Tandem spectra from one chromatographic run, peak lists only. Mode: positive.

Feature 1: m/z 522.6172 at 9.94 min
strong (>30%): 158.960 184.886 268.298 271.322 282.321 318.930 366.046 388.854 404.925 480.472 488.339 488.831 519.337 520.583

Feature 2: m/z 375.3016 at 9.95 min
strong (>30%): 148.116 153.071 219.117 227.966 235.131 238.909 248.964 256.261 272.251 317.322 334.293 345.285

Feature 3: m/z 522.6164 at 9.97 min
strong (>30%): 252.876 270.281 488.330 519.846 520.586
medium (5-30%): 109.098 120.969 184.885 242.150 268.295 309.322 342.182 472.890 481.275

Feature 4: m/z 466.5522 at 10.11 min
strong (>30%): 183.038 186.045 197.047 270.329 285.066 315.123 337.156 386.171 408.785 423.350 461.177 463.269 463.354 464.191

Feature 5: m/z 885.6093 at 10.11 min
strong (>30%): 413.266 494.563 495.299 496.300
medium (5-30%): 226.949 414.267 495.567 497.303 883.573
weak (<5%): 415.275 496.575

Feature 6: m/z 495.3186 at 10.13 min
strong (>30%): 165.103 169.095 226.948 242.276 317.701 331.349 362.926 475.329 476.223 492.552
medium (5-30%): 215.795 253.769 454.552 461.965

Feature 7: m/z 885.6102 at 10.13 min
strong (>30%): 413.266 494.565 495.300 496.303
medium (5-30%): 226.952 301.144 362.945 414.265 495.563 496.565 497.306 883.574
weak (<5%): 430.913 499.300

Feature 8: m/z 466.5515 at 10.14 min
strong (>30%): 133.045 140.042 158.957 184.888 190.972 197.979 221.104 226.950 243.290 254.311 451.506 463.266 463.297 464.522

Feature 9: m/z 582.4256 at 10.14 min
strong (>30%): 158.964 173.157 196.127 226.953 238.902 287.970 356.036 457.322 492.521 510.288 520.583 579.340 580.332 580.421

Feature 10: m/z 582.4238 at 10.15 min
strong (>30%): 108.081 176.071 214.157 226.949 243.176 311.261 338.386 355.065 367.266 413.266 414.268 446.325 579.348 580.437

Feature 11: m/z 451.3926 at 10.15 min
strong (>30%): 413.266
medium (5-30%): 414.272
weak (<5%): 301.144 316.887 413.699

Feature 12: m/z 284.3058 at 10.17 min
strong (>30%): 109.100 219.991 237.224 282.288
medium (5-30%): 95.084 111.115 139.118 153.010 165.126 182.162 189.802 227.738 256.956 266.280

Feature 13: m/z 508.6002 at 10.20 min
strong (>30%): 102.094 226.948 256.263 256.307 282.314 284.294 284.327 413.263 493.557 499.101 506.307 506.560 506.652 506.939

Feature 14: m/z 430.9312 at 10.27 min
strong (>30%): 226.953
medium (5-30%): 142.087 158.964 184.001 276.142 300.278 311.278 362.929 388.228 389.727 406.259 428.227 429.236 429.310

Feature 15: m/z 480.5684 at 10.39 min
strong (>30%): 160.086 172.113 213.198 227.050 228.266 256.057 257.067 258.277 270.314 284.351 376.808 398.888 413.989 439.784

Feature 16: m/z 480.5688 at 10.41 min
strong (>30%): 215.125 228.266 240.267 242.280 256.297 269.205 270.919 284.821 310.268 336.864 367.914 460.289 470.862 478.227

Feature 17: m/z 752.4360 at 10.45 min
strong (>30%): 709.378 710.382 711.384 712.385
medium (5-30%): 176.941 226.953 422.287 447.148 461.392 548.322 713.388 715.611 727.500 749.531

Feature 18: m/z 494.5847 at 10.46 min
strong (>30%): 226.953 242.284 492.547
medium (5-30%): 158.935 261.133 270.318 362.921 421.854 430.914 449.829 456.174 461.807 484.170 492.586

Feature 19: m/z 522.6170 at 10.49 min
strong (>30%): 184.889 226.949 270.287 270.317 271.309 284.305 305.202 322.860 388.844 397.304 488.343 520.581
medium (5-30%): 158.963 252.880

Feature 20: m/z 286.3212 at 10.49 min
strong (>30%): 284.294
medium (5-30%): 62.978 135.004 216.931 231.859 233.893 239.149 243.883 261.902 283.162

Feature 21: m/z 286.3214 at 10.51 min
strong (>30%): 284.297
medium (5-30%): 100.955 109.106 117.071 123.112 140.108 183.058 213.058 216.928 248.273 257.244 265.891 284.137 284.333

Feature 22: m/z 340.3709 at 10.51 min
strong (>30%): 135.001 150.978 157.888 160.202 163.074 190.903 197.137 209.166 259.235 273.168 286.864 337.979 338.103 338.349

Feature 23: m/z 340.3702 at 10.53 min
strong (>30%): 82.062 135.008 184.882 213.023 228.104 233.033 239.127 240.218 243.104 278.044 311.373 321.318 326.200

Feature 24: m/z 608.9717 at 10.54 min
strong (>30%): 145.120 211.035 226.952 228.952 242.927 268.983 272.198 308.297 308.895 365.151 538.944 570.562 584.268 606.385

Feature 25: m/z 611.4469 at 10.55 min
strong (>30%): 115.120 226.952 243.939 319.694 362.917 442.307 472.920 497.276 576.381 602.027 608.392 609.350 609.386 609.443

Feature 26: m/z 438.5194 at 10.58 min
strong (>30%): 172.116 188.986 208.996 242.292 330.307 348.361 371.162 371.807 381.202 381.342 389.083 398.256 406.219 413.301

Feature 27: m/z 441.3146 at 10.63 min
strong (>30%): 438.503 439.505
medium (5-30%): 178.004 315.158 325.809 347.786 362.358 371.162 399.318 438.276 439.238 439.430
weak (<5%): 372.970 389.076

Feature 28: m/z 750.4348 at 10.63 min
strong (>30%): 709.380 710.382 711.381
medium (5-30%): 226.948 693.359 712.386
weak (<5%): 713.386

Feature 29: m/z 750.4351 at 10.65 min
strong (>30%): 709.378 710.382 711.379
medium (5-30%): 694.352 695.345 712.383
weak (<5%): 654.314

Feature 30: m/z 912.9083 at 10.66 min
strong (>30%): 494.562
medium (5-30%): 129.989 200.956 220.947 226.952 226.996 235.910 271.243 430.910 494.011 495.572 645.371 909.528 909.674

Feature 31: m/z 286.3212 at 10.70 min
strong (>30%): 136.058 284.295 284.331
medium (5-30%): 170.101 185.118 215.891 218.102 221.228 226.942 230.869 257.240 261.903 263.886 284.100

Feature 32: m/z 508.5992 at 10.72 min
strong (>30%): 229.235 256.262 256.302 284.297 371.150 371.180 419.082 441.293 442.300 471.794 480.292 505.341 506.281 506.555

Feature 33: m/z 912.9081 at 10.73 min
strong (>30%): 494.562
medium (5-30%): 111.040 226.954 242.918 253.110 294.939 311.928 390.828 495.567 496.578 522.612 552.280 910.635 910.680

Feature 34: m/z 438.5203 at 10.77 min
strong (>30%): 185.894 186.042 186.230 195.960 226.948 242.283 242.927 252.990 320.100 320.859 330.987 342.892 371.166 420.436

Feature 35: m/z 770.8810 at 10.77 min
strong (>30%): 226.950 362.927 498.906 702.857
medium (5-30%): 149.091 158.962 215.143 417.007 430.915 432.912 556.784 566.885 634.876 706.620

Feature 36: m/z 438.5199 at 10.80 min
strong (>30%): 171.013 214.254 215.260 242.290 267.298 271.863 298.205 311.696 346.266 371.161 372.164 385.078 408.798 422.447

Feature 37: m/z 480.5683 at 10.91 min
strong (>30%): 205.202 243.170 256.312 287.218 323.740 343.007 415.275 441.298 450.243 462.804 463.267 477.312 478.511
medium (5-30%): 257.310

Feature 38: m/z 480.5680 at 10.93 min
strong (>30%): 141.163 254.282 270.320 343.136 441.297 442.290 477.296
medium (5-30%): 142.168 214.155 255.287 327.344 385.246 478.358 478.498

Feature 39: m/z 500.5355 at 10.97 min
strong (>30%): 226.952
medium (5-30%): 158.965 184.886 227.956 252.873 265.259 294.932 320.870 362.923 388.849 430.900 457.323 497.575 498.518

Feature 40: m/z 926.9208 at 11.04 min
strong (>30%): 226.954 494.567 495.574
medium (5-30%): 158.963 263.167 320.866 362.928 430.917 437.148 538.231 591.871 603.353 624.847 634.826

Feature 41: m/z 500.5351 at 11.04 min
strong (>30%): 226.953 362.929
medium (5-30%): 158.963 184.885 216.793 294.940 320.879 388.851 456.322 496.561 497.246 497.573 498.445 498.589

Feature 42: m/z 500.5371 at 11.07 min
strong (>30%): 226.951 497.577
medium (5-30%): 158.966 184.891 227.955 287.150 294.938 362.925 430.917 431.921 434.894 479.325 495.564 497.302

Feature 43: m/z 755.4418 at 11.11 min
strong (>30%): 710.385 711.382 712.384
medium (5-30%): 695.350 696.342 713.385

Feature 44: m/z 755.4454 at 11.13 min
strong (>30%): 710.381 711.381 712.384
medium (5-30%): 695.345 713.386 714.393

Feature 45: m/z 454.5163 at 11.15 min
strong (>30%): 452.519
medium (5-30%): 172.126 216.921 226.950 229.160 234.146 254.279 354.093 385.921 389.853 408.445 412.269 413.337 452.255

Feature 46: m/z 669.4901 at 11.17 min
strong (>30%): 226.952 362.923 430.915 666.981
medium (5-30%): 147.141 227.197 243.176 255.188 301.210 301.714 311.717 498.894 654.453 667.494

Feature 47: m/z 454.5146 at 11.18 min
strong (>30%): 452.519
medium (5-30%): 138.923 184.885 208.183 249.916 254.281 315.213 325.173 337.851 369.994 413.265 414.271 436.472 452.297

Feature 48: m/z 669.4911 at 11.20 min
strong (>30%): 136.111 226.952 283.268 362.927 430.914 498.899 600.517 666.429 667.401
medium (5-30%): 226.996 530.837 566.904 667.488 667.585

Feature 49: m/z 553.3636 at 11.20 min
strong (>30%): 497.280
medium (5-30%): 213.015 226.955 254.286 310.306 345.048 352.897 492.596 498.282 499.290 500.281 550.626 551.357 551.631

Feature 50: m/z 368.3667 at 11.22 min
strong (>30%): 282.316 326.341
medium (5-30%): 101.059 164.048 184.885 247.195 252.874 283.318 284.321 308.332 324.326 327.344 352.354 364.938

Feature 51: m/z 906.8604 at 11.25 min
strong (>30%): 226.950
medium (5-30%): 158.964 228.952 294.938 362.922 430.910 494.564 498.899 566.891 635.881 702.861 839.500 903.549 904.566

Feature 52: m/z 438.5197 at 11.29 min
strong (>30%): 152.108 177.086 186.224 214.260 215.091 228.083 229.191 301.162 301.186 338.331 357.142 366.340 371.161 406.224

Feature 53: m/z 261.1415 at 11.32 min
strong (>30%): 179.057 191.897 259.117 259.288

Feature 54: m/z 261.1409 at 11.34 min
strong (>30%): 70.968 107.912 188.980 259.069 259.139

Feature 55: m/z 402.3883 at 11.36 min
strong (>30%): 105.068 150.094 158.960 201.930 252.890 254.966 265.961 279.084 283.252 284.264 337.122 340.365 399.297 399.381

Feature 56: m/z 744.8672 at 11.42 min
strong (>30%): 709.382
medium (5-30%): 164.919 226.951 313.265 425.278 443.909 513.349 522.616 537.919 653.331 708.940 710.388 741.580
weak (<5%): 495.542

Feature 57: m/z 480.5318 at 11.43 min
strong (>30%): 132.963 139.008 228.234 242.280 256.264 258.268 284.302 333.015 354.330 442.291 442.323 443.180 477.184 478.236

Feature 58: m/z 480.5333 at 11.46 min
strong (>30%): 60.988 228.238 243.937 256.264 285.299 286.302 288.126 343.763 370.105 427.514 441.298 469.714 471.407 476.498

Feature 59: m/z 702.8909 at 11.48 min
strong (>30%): 226.951 362.925 430.915
medium (5-30%): 158.962 244.164 294.939 345.160 431.917 498.906 566.884 698.990 699.495 699.990 700.492

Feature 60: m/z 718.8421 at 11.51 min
strong (>30%): 129.987 165.013 226.950 242.923 265.963 273.256 283.299 298.192 436.473 494.575 495.299 647.552 716.797 716.986

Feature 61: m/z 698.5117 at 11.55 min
strong (>30%): 226.953 362.930 430.919 566.889
medium (5-30%): 158.964 173.165 327.063 498.915 522.602 530.824 633.401 696.012 696.505 696.615

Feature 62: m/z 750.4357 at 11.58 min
strong (>30%): 709.382 710.384 711.381
medium (5-30%): 158.966 226.952 275.105 294.935 362.935 365.136 447.906 624.868 692.959 693.350 712.379

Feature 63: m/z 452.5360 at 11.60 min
strong (>30%): 187.034 226.256 228.266 238.223 254.283 255.296 258.272 286.308 318.862 397.696 409.317 430.923 435.351 449.284

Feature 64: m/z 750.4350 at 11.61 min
strong (>30%): 709.379 710.382 711.376 712.381
medium (5-30%): 158.966 160.111 226.949 270.981 277.109 362.926 495.583 693.336 695.351 746.848

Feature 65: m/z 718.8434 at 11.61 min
strong (>30%): 117.095 226.952 243.098 247.124 283.265 320.861 327.164 427.279 447.903 463.022 498.915 516.918 679.695 716.801

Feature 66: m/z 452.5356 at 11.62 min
strong (>30%): 144.979 149.984 180.995 184.893 187.038 188.043 193.815 214.271 226.251 226.954 268.064 375.866 413.273 449.230

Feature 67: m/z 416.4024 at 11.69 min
strong (>30%): 107.970 226.950 267.719 273.188 281.938 288.921 355.226 362.931 368.388 375.327 406.846 410.434 413.274 414.436

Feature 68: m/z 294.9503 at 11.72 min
strong (>30%): 158.964 226.951
medium (5-30%): 142.118 149.045 159.040 159.968 160.135 160.875 161.139 226.984 227.951 229.091 275.207 293.244

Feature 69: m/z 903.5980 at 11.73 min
strong (>30%): 226.950 566.883
medium (5-30%): 135.080 292.960 362.924 430.924 520.235 609.227 634.882 636.885 702.863 770.844 839.487 903.608

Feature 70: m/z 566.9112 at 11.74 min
strong (>30%): 158.965 226.952 362.931 430.915
medium (5-30%): 160.974 223.154 267.960 294.938 327.348 502.487 507.572 522.574 563.605 564.614

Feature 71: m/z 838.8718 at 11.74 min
strong (>30%): 226.951
medium (5-30%): 227.957 362.927 430.911 431.912 432.921 498.907 566.893 568.886 634.874 702.862 703.867 770.853 835.570

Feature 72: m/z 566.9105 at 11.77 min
strong (>30%): 226.952 362.928 430.911
medium (5-30%): 156.142 158.967 227.951 254.282 282.320 294.939 363.926 431.916 502.494 534.367 564.608

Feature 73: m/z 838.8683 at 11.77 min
strong (>30%): 226.954 430.916 566.891
medium (5-30%): 158.964 227.956 329.010 359.877 387.026 479.378 498.891 523.605 634.876 702.864 703.880

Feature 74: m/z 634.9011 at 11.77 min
strong (>30%): 158.966 226.953 362.924 430.915
medium (5-30%): 201.108 363.928 401.337 431.930 432.924 496.844 566.888 569.315 599.877 632.591

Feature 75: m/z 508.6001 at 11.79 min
strong (>30%): 226.948 254.289 270.323 371.163 434.890 439.151 441.297 466.489 505.513 506.562 506.697
medium (5-30%): 98.096 240.267 341.353

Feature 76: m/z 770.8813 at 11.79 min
strong (>30%): 158.966 226.951 430.913
medium (5-30%): 69.936 343.065 362.929 480.523 481.505 498.898 566.889 567.886 634.878 701.388 706.617

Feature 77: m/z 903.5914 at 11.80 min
strong (>30%): 226.950
medium (5-30%): 158.961 294.945 362.925 430.917 498.893 522.598 566.882 582.263 586.897 634.876 702.864 770.855 838.857

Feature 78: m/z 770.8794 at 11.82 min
strong (>30%): 226.952 430.910 498.903
medium (5-30%): 158.964 219.824 227.958 265.958 294.949 362.925 566.888 634.872 700.823 706.630 768.704

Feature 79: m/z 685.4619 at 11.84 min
strong (>30%): 158.961 200.956 226.952 236.151 362.935 449.373 549.483 657.429 682.636 683.429
medium (5-30%): 149.128 412.310 566.860 623.431

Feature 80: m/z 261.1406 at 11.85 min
strong (>30%): 92.024 105.951 109.048 159.100 173.110 176.126 178.982 188.996 258.153 258.275 259.022 259.115 259.284

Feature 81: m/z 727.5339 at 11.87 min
strong (>30%): 685.435 686.438
medium (5-30%): 226.953 687.443 688.435

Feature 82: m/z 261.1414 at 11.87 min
strong (>30%): 190.977 259.075 259.098 259.155 259.282

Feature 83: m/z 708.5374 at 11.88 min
strong (>30%): 495.268 496.271 551.330 663.454 664.459
medium (5-30%): 226.950 362.928 439.203 440.207 497.275 552.329 607.388 665.466 705.797

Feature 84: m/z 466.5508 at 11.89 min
strong (>30%): 129.987 226.952 242.246 243.956 265.967 270.314 352.800 404.057 455.861 463.274 463.306 463.776 464.236 464.294

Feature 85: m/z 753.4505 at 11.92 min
strong (>30%): 685.435 686.441
medium (5-30%): 115.077 226.948 362.925 369.921 487.992 583.904 617.137 702.868 709.375 710.388 711.382 712.377

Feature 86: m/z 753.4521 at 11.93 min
strong (>30%): 226.952 685.434 686.436
medium (5-30%): 94.066 227.960 294.945 447.906 492.362 686.603 687.445 709.380 709.608 711.383 751.488

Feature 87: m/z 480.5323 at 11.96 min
strong (>30%): 102.093 152.137 172.111 180.983 226.952 228.234 256.260 343.126 346.985 441.299 449.071 478.225 478.287 478.534

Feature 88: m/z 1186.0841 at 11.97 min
strong (>30%): 522.598 523.599
medium (5-30%): 226.949 265.960 314.038 362.924 379.916 524.607 524.855 687.436 854.818 882.308 1024.060 1085.306

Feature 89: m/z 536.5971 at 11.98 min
strong (>30%): 129.990 158.033 226.952 284.301 494.526 533.255 533.313 533.542 533.835 534.158 534.320 534.455 534.545 534.599

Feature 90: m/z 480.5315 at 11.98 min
strong (>30%): 226.251 228.228 256.267 258.932 267.163 345.146 384.225 438.469 442.303 442.332 444.062 463.007 478.238 478.394

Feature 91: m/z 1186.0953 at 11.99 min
strong (>30%): 522.598 523.605
medium (5-30%): 158.958 172.020 226.951 294.910 362.922 448.911 459.092 507.749 524.600 683.252 858.478 1044.793

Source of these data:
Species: Cyanobacteria
Acquired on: maXis
Preparation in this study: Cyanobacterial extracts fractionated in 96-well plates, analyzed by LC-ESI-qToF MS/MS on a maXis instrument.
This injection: method: LC-ESI-qToF MS/MS, maXis
Data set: Cyanobacteria
Repository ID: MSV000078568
